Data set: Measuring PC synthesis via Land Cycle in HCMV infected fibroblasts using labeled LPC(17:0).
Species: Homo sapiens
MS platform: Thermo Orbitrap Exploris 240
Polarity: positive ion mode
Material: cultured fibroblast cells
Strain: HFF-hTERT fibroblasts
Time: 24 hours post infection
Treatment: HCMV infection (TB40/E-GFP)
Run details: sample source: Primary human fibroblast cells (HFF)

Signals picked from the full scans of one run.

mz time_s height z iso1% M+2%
990.8473 752 1.7e5 1 68 -
754.7437 752 1.4e5 - - -
1029.8661 752 1.2e5 - - -
791.6093 752 8.8e4 - - -
922.8783 752 6.3e5 1 66 20
1062.9412 752 4.8e5 1 77 -
894.8470 752 4.1e5 1 59 -
998.9098 752 3.9e5 1 65 -
970.8785 752 2.9e5 1 77 -
873.7295 752 1.9e5 1 56 -
908.8625 752 1.8e5 1 56 -
949.7608 752 1.8e5 - - -
968.7690 752 1.7e5 - - -
1015.9351 752 1.4e5 - - -
1317.1151 752 1.2e5 - - -
703.5786 752 1.2e5 1 51 -
724.6963 752 1.0e5 - - -
884.8033 752 8.6e4 - - -
918.8834 752 8.3e4 1 71 -
579.5345 752 8.1e4 - - -
934.8201 752 8.0e4 1 75 -
1112.9567 752 7.9e4 1 70 -
299.0616 753 5.8e4 - - -
747.6751 755 1.9e5 1 60 -
1429.2560 755 1.2e5 - - -
969.7717 755 8.8e4 - - -
793.6074 755 6.9e4 - - -
1016.8630 755 6.7e4 1 67 -
443.1848 755 5.9e4 - - -
741.5940 756 6.1e5 1 48 10
916.8312 756 6.0e5 1 57 17
790.7426 756 5.7e5 1 58 -
762.7113 756 4.7e5 1 57 -
802.7428 756 1.7e5 1 69 -
776.7271 756 1.5e5 1 45 -
921.7868 756 1.5e5 - - -
910.8202 756 1.2e5 1 90 -
950.7642 756 1.2e5 1 77 59
1424.3001 756 1.0e5 - - -
994.9149 756 1.0e5 1 47 -
703.6381 756 7.9e4 - - -
860.8053 756 7.6e4 1 77 -
1586.4045 756 6.7e4 - - -
810.5985 756 6.2e4 - - -
944.8987 756 5.8e4 - - -
966.8472 756 2.5e5 1 67 -
577.5187 756 9.6e4 - - -
1050.9411 756 9.2e4 - - -
734.6804 756 7.5e4 - - -
968.7485 756 5.9e4 - - -
899.7450 757 5.3e5 1 67 19
1028.8630 757 1.7e5 - - -
490.3162 757 6.0e4 - - -
209.1172 758 6.0e5 - - -
1319.1282 758 1.2e5 - - -
1051.9443 758 1.0e5 - - -
258.2701 758 9.7e4 - - -
1089.9604 759 1.4e5 - - -
399.3662 759 5.7e4 - - -
713.6200 760 2.1e5 1 35 -
708.6648 760 2.0e5 1 54 -
792.7591 760 1.1e5 1 63 -
1010.8213 760 7.6e4 - - -
959.8026 761 4.7e5 1 75 -
1024.9253 761 2.2e5 1 79 -
996.8936 761 1.4e5 1 85 -
605.5501 761 1.2e5 1 40 -
975.7767 761 1.2e5 1 78 73
1318.1188 761 1.1e5 - - -
1054.8774 761 9.6e4 - - -
830.7739 761 4.9e5 1 69 22
925.7606 761 4.7e5 1 54 16
751.6354 761 4.2e5 1 59 20
944.2673 761 2.1e5 2 78 -
1868.5032 761 1.2e5 1 132 -
788.7272 761 1.2e5 - - -
767.6093 761 1.1e5 - - -
1320.1334 761 7.5e4 - - -
1040.8417 761 7.2e4 - - -
943.2681 761 6.6e4 2 164 -
838.7852 761 6.3e4 - - -
740.7273 762 3.7e5 - - -
1407.3593 762 3.4e5 1 64 37
1980.8364 762 2.8e5 1 109 93
1563.4080 762 2.5e5 1 33 -
1088.9572 762 2.0e5 - - -
1306.2390 762 1.8e5 1 106 -
816.7589 762 1.1e5 - - -
1405.2558 762 8.4e4 - - -
603.5344 762 8.2e4 - - -
1004.8628 763 4.7e5 1 74 29
691.5782 763 4.3e5 1 59 -
712.6959 763 3.3e5 1 62 -
741.7307 763 3.0e5 - - -
1562.4045 763 1.6e5 - - -
908.8776 763 1.2e5 - - -
726.7116 763 1.2e5 - - -
1009.8179 763 9.9e4 - - -
1344.1946 763 9.8e4 1 127 -
788.6157 763 8.6e4 - - -
